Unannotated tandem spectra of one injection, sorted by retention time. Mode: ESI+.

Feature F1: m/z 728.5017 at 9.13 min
Strong (10-100%): 728.499 | Weak (0-10%): 99.085,115.081,117.096,157.107,157.126,175.139,186.128,233.182,313.202,331.215,371.243,389.254,390.257,447.295,448.300,505.338,506.339,563.379,564.382,621.416,679.460

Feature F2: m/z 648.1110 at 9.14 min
Strong (10-100%): 87.049,89.066,115.080,117.096,133.090,144.081,157.128,166.096,175.137,233.179,375.240,389.255,405.252,433.277,447.287,483.314,505.337,549.360,563.380,621.419,644.760,645.092

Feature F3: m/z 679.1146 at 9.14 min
Strong (10-100%): 117.097,175.138,233.178,447.292,505.340,621.417,677.407,679.113 | Weak (0-10%): 87.051,89.064,99.084,115.081,133.090,157.104,157.126,313.203,389.253,563.368,571.364,607.397,676.423,677.078

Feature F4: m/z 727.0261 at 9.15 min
Strong (10-100%): 87.050,99.086,108.091,115.081,117.096,133.090,157.109,157.127,175.138,186.128,233.179,313.203,331.211,389.253,447.295,448.301,505.335,506.339,563.380,564.378,621.420,679.458

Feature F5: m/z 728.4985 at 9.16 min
Strong (10-100%): 728.499 | Weak (0-10%): 87.049,99.087,115.081,117.096,157.109,175.138,186.128,233.180,255.161,313.201,331.211,389.252,390.257,447.294,505.332,506.339,563.378,564.381,621.417,622.428,679.461

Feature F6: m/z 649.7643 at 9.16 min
Strong (10-100%): 117.097,447.292,649.765 | Weak (0-10%): 133.092,144.082,175.138,233.179,313.199,331.214,349.186,371.239,389.254,411.748,440.270,440.779,469.291,505.335,563.373,621.421,622.426,625.383,647.432

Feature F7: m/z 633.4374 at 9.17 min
Strong (10-100%): 87.049,89.066,99.087,117.096,133.091,157.125,175.137,177.116,347.208,349.187,389.230,389.256,429.287,447.289,449.284,497.335,505.329,563.372,621.417,630.755,631.086,631.902

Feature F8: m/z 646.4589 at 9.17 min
Strong (10-100%): 87.049,89.065,117.095,133.090,175.136,233.179,331.212,389.257,393.215,409.268,438.287,447.294,505.336,527.336,563.378,567.348,621.421,625.378,643.395,644.086,644.421,644.757

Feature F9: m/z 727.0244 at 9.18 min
Strong (10-100%): 87.051,99.087,115.081,117.096,133.091,157.108,157.126,175.137,177.116,186.129,233.178,313.208,371.249,389.254,447.295,505.336,506.342,563.378,621.422,679.460,680.464,725.461

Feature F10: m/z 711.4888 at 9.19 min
Strong (10-100%): 87.051,89.066,99.087,115.082,117.095,133.091,157.128,166.092,175.137,177.116,233.179,331.210,381.237,393.212,447.298,505.333,623.395,695.466,708.126,708.467,708.807,709.468

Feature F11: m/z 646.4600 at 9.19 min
Strong (10-100%): 87.051,115.080,117.097,133.093,144.082,175.137,331.210,371.239,389.254,393.217,411.248,440.269,447.289,451.253,498.310,505.340,563.373,621.419,625.375,644.085,644.419,644.754

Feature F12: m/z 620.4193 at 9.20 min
Strong (10-100%): 117.096,389.252,447.288,620.412 | Weak (0-10%): 89.063,115.080,133.090,157.106,157.129,175.138,305.162,331.210,377.215,419.256,421.245,461.293,505.324,507.329,540.013,541.340,551.343,563.371

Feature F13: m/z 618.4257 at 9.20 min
Strong (10-100%): 87.049,117.097,133.090,157.126,175.139,177.117,233.180,305.158,313.202,363.198,371.244,389.256,409.269,447.296,461.288,479.286,491.329,505.337,563.378,565.354,615.407,616.080

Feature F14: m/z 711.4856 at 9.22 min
Strong (10-100%): 89.067,99.085,115.081,117.097,133.091,144.082,157.126,166.095,175.138,177.118,233.177,419.256,447.268,477.300,505.333,563.374,565.359,579.367,623.392,667.433,708.137,708.462

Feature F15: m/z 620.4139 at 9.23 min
Strong (10-100%): 117.095,447.297,505.339,620.412 | Weak (0-10%): 81.036,89.065,99.086,133.092,157.127,175.137,233.178,313.203,331.213,363.199,371.242,375.236,389.253,403.250,421.242,429.285,448.303,563.373

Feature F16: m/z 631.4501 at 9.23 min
Strong (10-100%): 99.088,117.098,133.092,157.110,157.129,175.139,177.119,186.130,233.180,331.211,349.185,389.250,409.268,447.298,495.301,505.340,506.340,563.381,605.738,621.422,629.413,629.742

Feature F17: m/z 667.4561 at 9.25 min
Strong (10-100%): 87.049,99.086,115.081,117.096,133.092,175.138,177.117,203.134,233.178,389.254,419.262,447.294,477.306,505.330,621.421,646.428,646.926,664.102,664.440,664.776,665.108,665.435

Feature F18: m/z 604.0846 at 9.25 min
Strong (10-100%): 87.049,115.080,117.096,133.093,157.127,175.140,233.178,313.204,319.178,331.215,345.208,389.249,403.251,435.262,447.300,448.297,461.295,482.759,487.330,505.340,519.335,563.377

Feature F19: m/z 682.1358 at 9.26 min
Strong (10-100%): 89.065,115.082,117.096,133.091,157.127,175.138,177.117,186.130,233.178,347.203,371.246,377.222,419.264,447.291,493.302,505.325,563.368,623.400,637.417,678.779,679.117,679.449

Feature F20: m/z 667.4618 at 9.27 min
Strong (10-100%): 87.049,99.087,115.082,117.097,133.090,157.126,175.137,233.178,255.163,405.251,417.257,419.261,447.294,477.312,579.376,621.412,637.417,646.432,664.102,664.435,664.769,665.110

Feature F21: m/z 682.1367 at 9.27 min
Strong (10-100%): 89.065,99.087,108.091,117.096,133.091,157.126,175.137,177.118,233.176,405.250,447.289,491.312,505.326,535.351,549.360,563.368,621.416,637.410,678.777,679.116,679.451,679.943

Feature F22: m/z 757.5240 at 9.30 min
Strong (10-100%): 117.097,175.138,389.254,447.295,505.336,563.379,621.423,679.460,757.522 | Weak (0-10%): 99.086,115.081,157.110,157.127,186.129,233.179,313.201,409.271,438.294,448.297,467.312,496.339,737.502

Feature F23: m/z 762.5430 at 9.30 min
Strong (10-100%): 115.081,117.097,157.128,175.137,186.129,233.178,389.254,409.271,438.291,447.295,467.311,467.810,496.333,505.335,525.356,563.379,621.419,679.461,737.507,758.522,759.024,759.524

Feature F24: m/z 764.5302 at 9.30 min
Strong (10-100%): 117.097,175.138,389.253,409.272,438.291,447.297,467.311,496.332,505.335,563.376,621.419,679.462,737.501,761.504,761.835,762.172,762.505,764.528 | Weak (0-10%): 186.129,496.834,525.353,554.374

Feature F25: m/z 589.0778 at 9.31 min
Strong (10-100%): 117.096,133.091,157.126,175.139,233.180,313.202,331.211,381.238,389.254,391.235,409.278,410.258,439.279,447.294,468.300,505.335,507.319,526.342,563.380,565.361,585.714,587.550

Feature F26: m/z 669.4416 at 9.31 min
Strong (10-100%): 117.096,175.139,669.441 | Weak (0-10%): 87.050,99.087,133.091,157.128,177.118,233.180,313.203,331.210,389.255,419.265,447.292,482.311,491.324,505.329,563.381,609.379,621.420,666.432,667.427

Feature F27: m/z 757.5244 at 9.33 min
Strong (10-100%): 117.096,175.138,447.295,505.336,563.379,757.521 | Weak (0-10%): 99.086,115.081,157.126,186.129,215.150,233.179,313.204,331.212,389.253,438.289,467.316,525.352,621.421,679.461,680.463,737.504

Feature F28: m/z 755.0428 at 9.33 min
Strong (10-100%): 99.087,108.091,115.082,117.096,157.108,157.127,175.137,186.129,215.150,233.179,313.203,331.211,389.252,447.293,448.298,467.313,505.337,506.340,563.376,621.419,679.460,737.503

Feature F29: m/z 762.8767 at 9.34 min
Strong (10-100%): 115.082,117.097,157.125,175.138,186.129,233.179,380.249,389.253,409.270,438.291,447.294,467.312,496.332,505.337,525.356,554.376,563.376,621.420,679.461,737.506,759.028,759.530

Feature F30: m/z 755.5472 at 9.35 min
Strong (10-100%): 87.049,99.086,108.092,115.081,117.096,157.109,157.127,175.137,186.129,233.179,313.201,331.213,389.254,447.294,448.300,467.313,505.335,525.351,563.379,621.420,679.461,737.505

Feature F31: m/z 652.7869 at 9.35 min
Strong (10-100%): 87.050,99.085,115.080,117.096,133.089,157.126,175.136,177.114,233.179,349.189,389.250,407.230,447.294,491.321,505.331,506.342,563.379,581.348,621.418,649.427,649.762,650.093

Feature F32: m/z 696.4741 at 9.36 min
Strong (10-100%): 87.050,99.086,117.097,133.092,157.124,175.138,203.131,233.177,389.254,447.298,505.336,539.306,563.379,621.418,675.450,679.464,692.782,693.117,693.452,693.783,694.121,696.472

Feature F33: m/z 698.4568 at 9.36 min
Strong (10-100%): 87.050,696.221,696.471,698.455 | Weak (0-10%): 115.080,117.097,157.125,175.140,203.130,313.202,389.251,417.254,447.293,487.320,505.333,563.379,621.421,675.450,679.458,695.466,695.968,696.716

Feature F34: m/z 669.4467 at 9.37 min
Strong (10-100%): 87.051,117.096,447.295,505.333,563.376,669.442 | Weak (0-10%): 99.086,115.080,157.126,175.138,233.179,331.215,382.231,389.252,393.212,433.276,469.293,498.316,527.333,556.343,621.416,625.373

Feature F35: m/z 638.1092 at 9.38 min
Strong (10-100%): 99.086,115.081,117.096,133.092,157.126,175.138,233.178,363.200,375.236,389.251,447.294,454.288,467.310,505.337,563.377,621.417,634.752,635.093,635.412,635.664,635.913,636.160

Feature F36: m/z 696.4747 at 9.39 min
Strong (10-100%): 87.050,99.086,115.080,117.097,133.091,151.091,157.128,175.138,177.119,203.132,233.178,313.201,447.291,563.373,639.418,675.456,692.786,693.120,693.459,693.786,694.127,696.472

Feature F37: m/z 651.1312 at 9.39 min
Strong (10-100%): 99.086,117.096,133.091,175.138,233.177,313.201,331.209,389.250,407.229,418.257,447.294,505.334,506.338,523.314,563.377,581.348,621.414,648.450,648.688,648.758,649.093,649.427

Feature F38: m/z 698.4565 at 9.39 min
Strong (10-100%): 87.050,117.095,696.217,696.471,698.455 | Weak (0-10%): 89.065,99.086,133.091,144.083,157.127,175.139,177.116,233.180,417.266,447.297,505.337,591.377,640.100,675.443,695.454,695.971,696.719

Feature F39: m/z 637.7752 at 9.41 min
Strong (10-100%): 99.086,115.080,117.096,175.137,313.201,331.212,363.204,371.239,389.255,390.260,421.240,447.294,505.335,512.325,563.378,595.363,621.419,634.419,634.747,635.084,635.418,635.909

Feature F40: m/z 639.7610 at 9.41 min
Strong (10-100%): 117.096,389.254,447.297,505.338,637.432,639.761 | Weak (0-10%): 99.086,133.091,157.108,233.179,313.202,363.203,367.224,409.267,425.261,448.296,483.305,563.382,621.417,637.196,637.687,637.936

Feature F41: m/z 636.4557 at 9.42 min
Strong (10-100%): 115.080,117.097,133.091,157.127,175.138,233.178,305.161,331.212,363.196,389.252,425.263,447.297,479.280,483.304,505.334,537.328,563.376,595.365,621.423,634.082,634.417,634.753

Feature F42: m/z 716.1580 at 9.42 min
Strong (10-100%): 87.050,89.065,99.087,115.081,117.097,133.092,157.128,166.095,175.138,177.116,233.179,381.233,389.249,405.247,433.281,447.284,563.376,637.404,712.465,712.794,713.139,713.479

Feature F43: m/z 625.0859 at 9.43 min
Strong (10-100%): 389.256,447.294,505.338,621.420,622.033,625.084 | Weak (0-10%): 87.051,115.081,117.096,133.092,157.129,175.137,233.178,313.203,331.214,390.255,403.255,409.271,461.296,490.317,563.378,609.388

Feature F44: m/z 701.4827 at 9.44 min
Strong (10-100%): 117.097,157.128,175.138,698.454,698.956,699.457,699.965 | Weak (0-10%): 87.050,89.065,115.081,133.089,177.117,233.180,447.293,505.336,563.380,621.419,651.431,695.458,698.122,698.791,699.719

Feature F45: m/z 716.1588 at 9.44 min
Strong (10-100%): 87.049,89.066,99.087,115.081,117.097,133.091,157.127,175.137,177.116,186.129,233.179,389.253,447.292,491.316,505.336,563.383,621.417,679.462,712.466,712.802,713.139,713.472

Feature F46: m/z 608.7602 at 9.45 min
Strong (10-100%): 99.087,117.096,133.092,157.107,157.127,175.139,233.177,381.240,389.255,391.238,410.261,439.278,447.298,449.272,468.304,497.320,505.340,525.352,563.375,565.359,605.408,606.073

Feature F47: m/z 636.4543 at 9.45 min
Strong (10-100%): 99.086,115.080,117.097,157.128,175.138,313.202,363.203,380.248,389.254,421.238,438.295,447.296,505.336,563.377,610.413,621.416,634.083,634.415,634.753 | Weak (0-10%): 157.106,331.217,512.335

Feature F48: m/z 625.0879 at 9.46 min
Strong (10-100%): 117.097,175.137,389.252,447.297,622.031,625.086 | Weak (0-10%): 87.051,133.091,233.181,313.200,319.174,351.228,377.220,380.252,409.271,435.260,448.300,461.292,493.304,505.338,563.378,621.415

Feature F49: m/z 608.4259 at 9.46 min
Strong (10-100%): 117.096,157.128,175.137,233.181,313.208,333.191,371.244,380.251,389.255,391.234,447.297,448.301,449.270,468.302,491.319,497.326,505.335,563.374,564.376,565.356,605.404,605.728

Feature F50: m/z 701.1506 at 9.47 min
Strong (10-100%): 99.086,115.081,117.096,133.091,175.137,233.181,355.071,389.251,447.290,462.285,505.340,563.380,621.423,697.448,697.790,698.128,698.456,698.955,699.462 | Weak (0-10%): 87.051,177.115,433.275

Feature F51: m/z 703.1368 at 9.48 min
Strong (10-100%): 117.096,175.138,703.135 | Weak (0-10%): 87.050,99.086,133.091,197.121,233.178,355.072,389.254,433.273,437.240,447.293,505.336,549.346,563.380,607.393,611.366,621.417,679.456,699.455,699.964

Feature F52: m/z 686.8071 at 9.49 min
Strong (10-100%): 87.049,99.085,115.080,117.097,133.091,144.082,157.128,175.136,177.118,375.239,389.252,447.294,476.302,505.333,563.375,621.417,679.465,683.443,684.122,684.460,684.960,685.216

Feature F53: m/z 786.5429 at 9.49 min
Strong (10-100%): 786.543 | Weak (0-10%): 115.081,117.096,157.108,175.137,186.130,233.179,313.201,331.211,389.254,447.297,448.300,505.336,563.379,564.381,621.418,622.423,679.461,737.502,764.200,764.524,764.864

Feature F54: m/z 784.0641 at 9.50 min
Strong (10-100%): 99.087,117.096,157.109,157.126,175.138,186.129,233.179,389.255,447.294,505.336,506.342,563.378,621.420,679.461,737.502,764.196,764.532,780.851,781.181,781.518,781.854,782.180

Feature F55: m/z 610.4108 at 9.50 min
Strong (10-100%): 389.256,447.294,610.410 | Weak (0-10%): 117.096,157.126,175.139,313.205,331.213,371.248,380.252,391.236,409.266,410.261,429.285,449.276,467.311,468.299,497.320,505.339,507.312,563.372,565.357

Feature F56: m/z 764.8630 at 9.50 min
Strong (10-100%): 117.096,157.127,175.138,186.128,380.249,389.254,409.271,438.291,447.295,467.313,467.812,496.332,496.838,505.336,525.352,525.856,554.376,563.377,621.419,679.461,737.503,764.865

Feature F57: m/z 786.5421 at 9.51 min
Strong (10-100%): 786.542 | Weak (0-10%): 117.096,157.109,157.127,175.137,186.128,233.178,313.202,331.213,389.255,447.295,448.299,505.337,506.336,563.377,564.381,621.420,622.426,679.463,737.504,764.533,783.540

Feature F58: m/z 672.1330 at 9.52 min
Strong (10-100%): 87.049,99.087,115.081,117.096,133.090,157.127,175.139,177.117,233.179,347.207,389.248,419.257,431.281,447.294,505.334,563.373,621.404,668.781,669.114,669.434,669.931,670.446

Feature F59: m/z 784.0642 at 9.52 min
Strong (10-100%): 99.086,117.096,157.108,157.127,175.138,186.129,233.180,389.256,447.296,448.298,505.335,563.378,621.420,622.428,679.460,737.506,764.195,764.529,780.848,781.183,781.519,781.849

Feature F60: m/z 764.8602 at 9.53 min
Strong (10-100%): 117.096,175.137,186.129,380.250,389.253,409.270,409.772,438.289,438.792,447.297,467.311,467.815,496.332,505.335,525.352,525.853,554.373,563.378,621.419,679.461,737.503,764.864

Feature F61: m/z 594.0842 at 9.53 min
Strong (10-100%): 117.096,133.091,175.137,310.315,313.204,331.213,347.208,388.245,388.749,389.253,446.285,447.296,448.306,463.290,475.312,504.339,505.336,521.330,563.376,579.375,591.387,591.632

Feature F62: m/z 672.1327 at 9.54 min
Strong (10-100%): 87.051,99.085,117.097,133.092,157.128,175.138,233.180,349.187,389.252,407.225,447.292,465.272,505.335,563.375,621.419,639.398,668.435,668.774,669.107,669.434,669.937,670.427

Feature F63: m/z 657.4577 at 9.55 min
Strong (10-100%): 87.051,89.065,99.086,115.081,117.097,133.091,157.127,175.138,177.117,233.179,389.254,405.247,419.261,447.295,505.337,549.362,563.377,621.419,654.098,654.435,654.760,655.438

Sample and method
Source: Mus musculus
Instrument: impact
Preparation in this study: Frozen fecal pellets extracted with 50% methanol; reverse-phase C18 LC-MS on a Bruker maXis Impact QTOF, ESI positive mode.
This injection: method: LC-MS C18 positive ESI, maXis Impact; material: feces; treatment: Trypanosoma cruzi infection (CL+Luc); health: Chagas disease (infected); time: day 14 post-infection; latitude and longitude as deposited: 32.84 N, 117.26 W; infection phase: post; extract: 50% methanol
Keywords: Chagas, fecal, Trypanosoma cruzi
MassIVE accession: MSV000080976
